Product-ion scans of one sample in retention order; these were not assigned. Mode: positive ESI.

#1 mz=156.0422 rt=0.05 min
| m/z | rel. int. |
|---|---|
| 52.9392 | 17 |
| 72.9379 | 588 |
| 73.9383 | 58 |
| 74.0972 | 160 |
| 83.0129 | 30 |
| 83.9337 | 24 |
| 90.9483 | 216 |
| 108.9586 | 53 |
| 113.9640 | 794 |
| 114.9652 | 84 |
| 115.9645 | 124 |
| 130.0633 | 98 |
| 131.9744 | 501 |
| 132.9766 | 49 |
| 133.9753 | 50 |
| 153.9710 | 23 |
| 156.0422 | 999 |

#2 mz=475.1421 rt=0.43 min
| m/z | rel. int. |
|---|---|
| 70.0657 | 77 |
| 72.0815 | 87 |
| 84.0815 | 117 |
| 86.0970 | 99 |
| 129.1024 | 112 |
| 134.0395 | 31 |
| 147.1125 | 58 |
| 175.1197 | 46 |
| 215.1136 | 31 |
| 247.7895 | 32 |
| 260.1969 | 34 |
| 397.9065 | 32 |
| 445.1321 | 74 |
| 475.1425 | 999 |

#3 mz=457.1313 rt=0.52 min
| m/z | rel. int. |
|---|---|
| 70.0659 | 130 |
| 72.0815 | 62 |
| 86.0971 | 52 |
| 96.8648 | 39 |
| 115.0273 | 45 |
| 180.9034 | 39 |
| 185.1284 | 40 |
| 290.3469 | 38 |
| 408.4929 | 46 |
| 448.8048 | 53 |
| 457.1311 | 999 |

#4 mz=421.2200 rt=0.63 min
| m/z | rel. int. |
|---|---|
| 69.8856 | 53 |
| 83.0613 | 64 |
| 84.0814 | 63 |
| 86.0970 | 84 |
| 298.8862 | 66 |
| 349.1101 | 58 |
| 421.2202 | 999 |

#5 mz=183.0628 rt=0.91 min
| m/z | rel. int. |
|---|---|
| 84.0814 | 60 |
| 99.0447 | 57 |
| 102.0860 | 51 |
| 109.1015 | 59 |
| 113.9640 | 159 |
| 123.0442 | 114 |
| 123.0800 | 78 |
| 131.9745 | 129 |
| 136.0761 | 84 |
| 165.0542 | 75 |
| 165.1030 | 86 |
| 183.0629 | 999 |

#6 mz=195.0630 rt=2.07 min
| m/z | rel. int. |
|---|---|
| 58.0659 | 303 |
| 84.0812 | 45 |
| 135.0442 | 999 |
| 136.0476 | 133 |
| 195.0633 | 162 |

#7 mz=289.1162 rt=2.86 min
| m/z | rel. int. |
|---|---|
| 55.0456 | 300 |
| 63.0302 | 363 |
| 70.0659 | 999 |
| 84.0814 | 428 |
| 85.0402 | 648 |
| 86.0972 | 611 |
| 90.9772 | 618 |
| 98.9922 | 356 |
| 120.0815 | 483 |
| 146.0959 | 415 |
| 172.9162 | 336 |
| 215.1434 | 491 |
| 271.2031 | 434 |

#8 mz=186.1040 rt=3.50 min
| m/z | rel. int. |
|---|---|
| 52.0261 | 34 |
| 55.0554 | 34 |
| 70.0660 | 115 |
| 72.0813 | 73 |
| 79.0216 | 69 |
| 86.0970 | 83 |
| 93.0370 | 76 |
| 95.0163 | 52 |
| 131.0862 | 72 |
| 143.0855 | 118 |
| 145.1019 | 95 |
| 157.1017 | 62 |
| 163.1158 | 118 |
| 165.1516 | 74 |
| 186.1040 | 999 |

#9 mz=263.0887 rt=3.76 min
| m/z | rel. int. |
|---|---|
| 70.0658 | 152 |
| 79.9313 | 39 |
| 96.0812 | 45 |
| 119.0854 | 57 |
| 121.1019 | 66 |
| 133.1013 | 75 |
| 135.1176 | 45 |
| 137.1072 | 61 |
| 147.0805 | 47 |
| 157.1008 | 64 |
| 161.0971 | 80 |
| 206.9131 | 45 |
| 259.1088 | 63 |
| 263.0893 | 999 |

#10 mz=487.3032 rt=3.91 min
| m/z | rel. int. |
|---|---|
| 55.9475 | 41 |
| 86.0969 | 85 |
| 129.9297 | 44 |
| 145.0999 | 51 |
| 171.1171 | 68 |
| 247.9411 | 44 |
| 273.3166 | 46 |
| 279.7240 | 50 |
| 401.3239 | 52 |
| 469.2910 | 85 |
| 487.3036 | 999 |

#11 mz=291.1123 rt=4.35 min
| m/z | rel. int. |
|---|---|
| 289.0970 | 999 |
| 291.1127 | 803 |

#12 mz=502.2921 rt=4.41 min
| m/z | rel. int. |
|---|---|
| 52.0824 | 11 |
| 140.0681 | 73 |
| 418.4812 | 15 |
| 502.2960 | 999 |

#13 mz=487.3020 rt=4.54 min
| m/z | rel. int. |
|---|---|
| 78.1078 | 37 |
| 82.0035 | 35 |
| 83.0503 | 36 |
| 86.0969 | 59 |
| 95.0859 | 62 |
| 155.1877 | 50 |
| 173.1349 | 50 |
| 237.0968 | 40 |
| 434.0629 | 41 |
| 469.2940 | 137 |
| 487.3020 | 999 |

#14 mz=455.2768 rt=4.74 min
| m/z | rel. int. |
|---|---|
| 81.0705 | 103 |
| 95.0863 | 135 |
| 107.0858 | 63 |
| 109.1016 | 102 |
| 121.1015 | 101 |
| 133.1011 | 104 |
| 135.1174 | 96 |
| 145.1014 | 107 |
| 169.1021 | 79 |
| 251.1783 | 67 |
| 287.0256 | 72 |
| 369.9056 | 75 |
| 455.2742 | 999 |

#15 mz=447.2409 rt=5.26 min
| m/z | rel. int. |
|---|---|
| 81.0704 | 102 |
| 93.0702 | 97 |
| 95.0860 | 126 |
| 107.0860 | 81 |
| 109.1015 | 91 |
| 119.0862 | 69 |
| 143.0846 | 66 |
| 147.1169 | 92 |
| 159.1165 | 76 |
| 169.1032 | 67 |
| 187.8916 | 68 |
| 220.2240 | 63 |
| 269.2113 | 71 |
| 429.2289 | 157 |
| 429.3415 | 84 |
| 447.2382 | 999 |

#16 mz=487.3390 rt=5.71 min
| m/z | rel. int. |
|---|---|
| 96.9694 | 760 |
| 111.9710 | 827 |
| 189.0532 | 999 |
| 417.4320 | 944 |

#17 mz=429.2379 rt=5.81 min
| m/z | rel. int. |
|---|---|
| 57.0707 | 95 |
| 69.0705 | 121 |
| 81.0704 | 140 |
| 83.0862 | 162 |
| 93.0704 | 108 |
| 95.0859 | 188 |
| 107.0862 | 191 |
| 109.1013 | 162 |
| 121.1017 | 207 |
| 147.1168 | 160 |
| 149.0962 | 118 |
| 150.0991 | 162 |
| 151.0753 | 328 |
| 159.1177 | 97 |
| 161.1326 | 162 |
| 165.0915 | 160 |
| 187.1478 | 125 |
| 213.1644 | 124 |
| 261.9932 | 95 |
| 411.2856 | 129 |
| 429.2345 | 999 |

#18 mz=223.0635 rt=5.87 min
| m/z | rel. int. |
|---|---|
| 56.9657 | 999 |
| 57.0704 | 357 |
| 95.0864 | 625 |
| 223.0637 | 890 |

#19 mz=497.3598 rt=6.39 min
| m/z | rel. int. |
|---|---|
| 84.0812 | 36 |
| 103.8538 | 33 |
| 154.9269 | 40 |
| 207.0994 | 87 |
| 329.2446 | 116 |
| 345.2404 | 118 |
| 390.1115 | 33 |
| 497.3617 | 999 |

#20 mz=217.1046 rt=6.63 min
| m/z | rel. int. |
|---|---|
| 80.9486 | 143 |
| 107.0855 | 98 |
| 119.0860 | 102 |
| 121.1019 | 114 |
| 133.1012 | 78 |
| 135.1167 | 127 |
| 161.1331 | 95 |
| 217.1045 | 999 |

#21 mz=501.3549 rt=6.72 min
| m/z | rel. int. |
|---|---|
| 50.0508 | 48 |
| 71.0864 | 87 |
| 80.9485 | 130 |
| 85.1016 | 82 |
| 87.0449 | 73 |
| 89.0603 | 168 |
| 118.0938 | 55 |
| 121.0653 | 124 |
| 201.2569 | 69 |
| 291.2269 | 65 |
| 482.0366 | 71 |
| 501.3511 | 999 |

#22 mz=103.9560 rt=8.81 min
| m/z | rel. int. |
|---|---|
| 57.9935 | 33 |
| 58.0660 | 348 |
| 60.0810 | 34 |
| 62.9299 | 999 |

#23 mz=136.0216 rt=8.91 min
| m/z | rel. int. |
|---|---|
| 109.0767 | 90 |
| 119.0614 | 49 |
| 136.0217 | 999 |

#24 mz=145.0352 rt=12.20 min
| m/z | rel. int. |
|---|---|
| 62.9299 | 25 |
| 84.9603 | 142 |
| 97.0081 | 94 |
| 102.9706 | 39 |
| 121.9664 | 127 |
| 122.0195 | 999 |
| 145.0354 | 43 |

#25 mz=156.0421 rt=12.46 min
| m/z | rel. int. |
|---|---|
| 53.9398 | 23 |
| 72.9378 | 689 |
| 73.9382 | 29 |
| 74.0971 | 145 |
| 74.9383 | 33 |
| 90.9482 | 264 |
| 91.9483 | 25 |
| 108.9586 | 59 |
| 113.9640 | 999 |
| 114.9655 | 73 |
| 115.9646 | 100 |
| 130.0631 | 99 |
| 131.9744 | 621 |
| 132.9591 | 42 |
| 132.9771 | 31 |
| 133.9744 | 53 |
| 144.9666 | 22 |
| 149.9844 | 38 |
| 156.0422 | 851 |

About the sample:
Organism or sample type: Rattus norvegicus
Acquired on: Q Exactive
Method: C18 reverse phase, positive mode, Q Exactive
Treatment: prebiotic diet (GOS and polydextrose)
Time: time point 3
Extract: methanol-water methanol-water (1:1)
Material: feces
Sleep: sleep deprivation
Strain: Sprague Dawley
Latitude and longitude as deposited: 42.06 N, 87.67 W
Data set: ONR Primary - Stool and Plasma
Tags: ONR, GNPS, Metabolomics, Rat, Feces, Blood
